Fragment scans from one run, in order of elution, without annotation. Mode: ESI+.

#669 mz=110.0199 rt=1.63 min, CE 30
90.3470 53
77.1093 47
76.2601 52
70.3571 100
65.7779 59
50.9040 48

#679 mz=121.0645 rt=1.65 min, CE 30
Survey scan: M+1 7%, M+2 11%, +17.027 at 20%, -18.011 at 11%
93.1316 100

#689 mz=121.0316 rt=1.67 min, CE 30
104.2539 30
97.4241 51
95.7667 33
82.7248 35
69.2088 100

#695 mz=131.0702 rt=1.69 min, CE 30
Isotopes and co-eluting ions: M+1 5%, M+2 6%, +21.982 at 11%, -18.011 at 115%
114.2858 10
90.9475 12
86.0965 100
83.1569 10
80.2889 10
72.9329 10
71.4071 12
55.4465 11

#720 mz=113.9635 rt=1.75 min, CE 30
109.2528 86
82.7498 89
79.4501 87
70.9118 100
65.9133 79
55.2052 83

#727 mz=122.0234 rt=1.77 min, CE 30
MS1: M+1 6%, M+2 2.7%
102.2193 91
74.0342 98
69.4222 99
61.3572 100

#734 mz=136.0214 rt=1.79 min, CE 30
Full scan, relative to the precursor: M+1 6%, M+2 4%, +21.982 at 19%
136.0211 100
99.9761 19
93.5837 17
80.5165 16
70.3478 21
53.7697 16

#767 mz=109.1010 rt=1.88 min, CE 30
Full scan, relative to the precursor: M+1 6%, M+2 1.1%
102.0225 83
75.6769 92
65.5073 100
59.0967 85

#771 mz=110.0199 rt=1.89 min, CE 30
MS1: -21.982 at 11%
103.0956 100
70.1973 94
59.6214 96
58.9424 92
50.4518 80

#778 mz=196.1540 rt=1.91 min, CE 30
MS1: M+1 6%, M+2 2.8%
169.4863 37
131.9733 40
120.7842 36
97.4233 55
90.0630 90
89.0597 100
70.7632 44
69.3217 99
69.3184 69
60.7380 49
59.7613 31
54.3843 34

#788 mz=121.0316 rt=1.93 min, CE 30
107.2930 41
97.4280 38
97.4227 54
88.5522 40
88.4468 43
86.2661 41
77.9521 43
76.0899 38
69.5839 100
59.6627 43

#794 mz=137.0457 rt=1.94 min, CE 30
137.0455 100
133.2934 32
113.3156 35
97.4260 68
79.4926 36
69.3305 95
62.5560 36
53.7224 31

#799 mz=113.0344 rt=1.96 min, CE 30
97.4234 88
81.6820 49
73.8953 49
69.6870 100
51.7121 50

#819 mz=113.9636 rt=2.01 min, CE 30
97.4259 100
58.7194 84
57.1569 71
56.0908 72
55.4279 75

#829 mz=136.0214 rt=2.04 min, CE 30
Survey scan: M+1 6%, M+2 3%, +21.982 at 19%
136.0213 100
130.5791 19
130.1564 19
118.5145 18
70.7275 22
68.8701 21

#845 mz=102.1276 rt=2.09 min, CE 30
96.8962 86
82.5625 100
63.9315 95

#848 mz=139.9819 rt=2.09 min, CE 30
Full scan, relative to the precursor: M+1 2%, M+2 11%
139.9813 75
116.9657 100
51.9666 13

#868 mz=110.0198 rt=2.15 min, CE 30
97.4258 56
94.9693 36
77.6466 31
69.4199 100
69.3745 31
54.5988 42

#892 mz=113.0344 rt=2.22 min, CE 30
90.3910 61
84.8268 60
70.3697 100
67.7546 64
59.5603 55
52.7744 53
51.6789 47

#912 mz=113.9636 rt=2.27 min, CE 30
112.1327 79
92.0381 76
70.9110 86
69.6761 100
69.5701 79
68.1656 77

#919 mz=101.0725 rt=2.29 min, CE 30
88.3532 78
78.6035 79
77.1692 73
77.0798 100
70.5850 96

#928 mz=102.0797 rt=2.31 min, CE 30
100.2313 69
99.8354 60
97.4265 88
70.5639 100
57.6914 65
55.2935 62
53.8336 62

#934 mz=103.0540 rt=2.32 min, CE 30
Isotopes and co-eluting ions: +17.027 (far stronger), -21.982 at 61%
58.3177 100

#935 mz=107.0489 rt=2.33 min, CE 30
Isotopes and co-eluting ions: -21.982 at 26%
104.9982 83
97.8215 84
52.2579 100

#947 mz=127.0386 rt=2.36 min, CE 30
97.4274 78
71.0842 78
69.9809 100
67.5103 72
64.2696 69
54.6836 68
51.7037 78

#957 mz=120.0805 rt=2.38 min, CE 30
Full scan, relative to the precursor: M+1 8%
114.1798 94
76.9794 95
72.6235 87
60.8015 85
50.8626 100

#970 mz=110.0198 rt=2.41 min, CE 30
97.4262 100
70.4380 90
62.3582 82

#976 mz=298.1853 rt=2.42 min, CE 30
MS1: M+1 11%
253.1270 100
252.9498 39
235.1166 60
153.0400 41
103.0390 47
95.0847 35
87.0440 59
69.0079 57
68.0530 32
55.0545 39

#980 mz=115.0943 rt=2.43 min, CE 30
110.9438 82
97.4214 75
89.3079 68
73.6050 80
70.3461 100
56.7647 73

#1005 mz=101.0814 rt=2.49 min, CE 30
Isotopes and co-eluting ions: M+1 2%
89.4906 93
70.9640 99
54.7563 94
53.8762 100

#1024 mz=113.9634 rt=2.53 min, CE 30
97.4241 100
94.4681 79
82.8963 65
50.9016 55

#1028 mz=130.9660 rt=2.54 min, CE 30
125.2396 98
123.0150 99
62.2490 100

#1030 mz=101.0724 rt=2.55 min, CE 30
76.8531 57
72.6049 59
70.1307 100
67.3403 55
56.3556 61
55.4757 55
50.4984 56

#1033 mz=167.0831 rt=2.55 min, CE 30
132.0521 4
121.0839 100
120.0805 16
104.0572 3

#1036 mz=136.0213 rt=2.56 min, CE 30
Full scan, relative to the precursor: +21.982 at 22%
136.0213 100
82.1597 17
70.8133 16
66.6298 16

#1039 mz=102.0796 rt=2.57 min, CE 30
97.4258 100
95.1371 76
92.1733 66
70.3466 75
63.8459 75

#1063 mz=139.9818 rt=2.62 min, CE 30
139.9821 74
116.9659 100
88.9510 15
70.9608 17

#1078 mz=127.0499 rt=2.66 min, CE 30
122.6080 92
106.7783 90
70.2086 100
58.8991 86

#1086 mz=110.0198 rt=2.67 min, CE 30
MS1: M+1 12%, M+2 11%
97.4213 78
91.9209 69
82.3525 69
82.3477 60
78.8852 70
69.8601 100

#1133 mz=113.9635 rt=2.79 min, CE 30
98.6948 62
97.4264 56
97.4206 75
92.6062 62
74.6411 73
69.8014 100
60.2924 46
58.8330 51
58.2896 55

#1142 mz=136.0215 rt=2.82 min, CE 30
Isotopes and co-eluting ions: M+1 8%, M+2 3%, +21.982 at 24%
136.0213 100
108.9132 15
96.0213 13
55.8983 15

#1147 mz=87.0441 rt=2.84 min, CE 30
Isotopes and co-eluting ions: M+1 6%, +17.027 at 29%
87.0440 25
71.0494 12
70.0655 100
59.0496 6
53.0391 6

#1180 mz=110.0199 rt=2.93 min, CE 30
97.4258 76
97.0098 51
94.5779 37
69.0346 100

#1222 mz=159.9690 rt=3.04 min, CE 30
149.9851 2
131.9739 6
113.9634 3
100.0755 100

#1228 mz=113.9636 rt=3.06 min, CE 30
97.4242 63
70.2034 28
69.0061 100
54.5175 26
51.2972 27

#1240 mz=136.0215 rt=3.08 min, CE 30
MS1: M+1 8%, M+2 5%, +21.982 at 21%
136.0213 100
132.5015 17
98.7463 19
97.4242 19
70.3489 24
64.2390 18
51.9962 16

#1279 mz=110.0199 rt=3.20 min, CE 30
80.9399 51
69.0377 96
69.0341 100
63.9077 39

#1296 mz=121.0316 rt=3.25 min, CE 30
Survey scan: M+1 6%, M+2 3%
112.3729 77
97.4236 100
83.0750 80
63.7686 82

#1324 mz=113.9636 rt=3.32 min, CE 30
88.6590 50
70.3418 100
69.1499 51
61.5833 53
59.5851 48
52.3786 47

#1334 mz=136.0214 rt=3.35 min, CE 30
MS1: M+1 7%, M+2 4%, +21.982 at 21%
136.0218 100
127.7596 17
109.7041 19
97.4226 21
95.5627 17
89.8079 16
70.3466 19
61.6142 15
58.6921 19
55.3537 18
52.6837 17
51.6134 16

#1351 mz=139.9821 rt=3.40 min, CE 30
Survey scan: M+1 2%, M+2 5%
139.9819 100
116.9660 96
97.4265 19
97.4205 17
91.5360 15
80.9449 22
59.5828 17
56.4745 17
50.4764 15

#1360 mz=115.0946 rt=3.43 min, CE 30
101.2268 92
95.2917 100
78.6911 99
57.7294 90

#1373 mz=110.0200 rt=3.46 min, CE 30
97.4272 67
97.4219 56
77.5398 46
69.0378 79
69.0343 100
52.8469 39

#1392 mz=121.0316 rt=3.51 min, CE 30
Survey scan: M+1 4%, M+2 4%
114.7752 100
108.5112 89
59.3211 87

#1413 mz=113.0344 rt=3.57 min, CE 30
97.4254 100
86.1454 84
81.0734 95
64.5170 95

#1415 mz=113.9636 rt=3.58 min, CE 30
110.4712 92
97.4225 89
58.9930 83
57.2289 100
55.9607 89

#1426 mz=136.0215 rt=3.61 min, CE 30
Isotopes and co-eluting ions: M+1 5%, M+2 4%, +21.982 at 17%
136.0209 100
70.9713 17
70.9674 16
57.0694 19
50.0707 18

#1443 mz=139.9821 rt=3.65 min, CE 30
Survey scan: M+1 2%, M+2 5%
139.9821 59
116.9654 100
85.0293 19
50.9960 21

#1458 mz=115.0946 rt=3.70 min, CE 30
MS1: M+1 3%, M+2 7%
110.0735 100
104.2673 95

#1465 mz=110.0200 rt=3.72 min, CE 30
97.4247 73
73.6624 37
69.0348 100
64.5538 30

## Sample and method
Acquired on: Thermo Scientific Q Exactive Plus
